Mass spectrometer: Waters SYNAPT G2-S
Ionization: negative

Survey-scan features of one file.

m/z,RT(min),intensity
339.176,10.45,3.0e2
84.938,10.45,2.5e2
267.234,10.45,2.2e2
411.348,10.45,2.2e2
227.091,10.45,2.0e2
669.461,10.50,3.1e2
298.157,10.50,3.0e2
469.285,10.50,2.9e2
277.181,10.50,2.8e2
224.056,10.50,2.6e2
142.980,10.50,2.6e2
424.179,10.50,2.6e2
653.506,10.50,2.3e2
323.222,10.50,2.0e2
377.086,10.50,1.8e2
844.611,10.56,6.5e2
247.810,10.56,5.9e2
160.976,10.56,2.4e2
156.894,10.56,2.2e2
190.013,10.56,2.1e2
692.542,10.56,1.8e2
966.673,10.61,4.9e2
285.207,10.61,4.0e2
309.207,10.61,3.2e2
208.987,10.61,2.9e2
93.034,10.61,2.8e2
327.255,10.61,2.4e2
197.992,10.61,2.4e2
298.131,10.61,2.3e2
235.927,10.61,1.9e2
285.244,10.61,1.8e2
730.542,10.68,3.9e2
1065.663,10.68,3.3e2
249.808,10.68,3.0e2
274.983,10.68,2.8e2
432.198,10.68,2.7e2
338.209,10.68,2.3e2
835.488,10.68,2.1e2
557.335,10.68,2.0e2
378.277,10.68,1.9e2
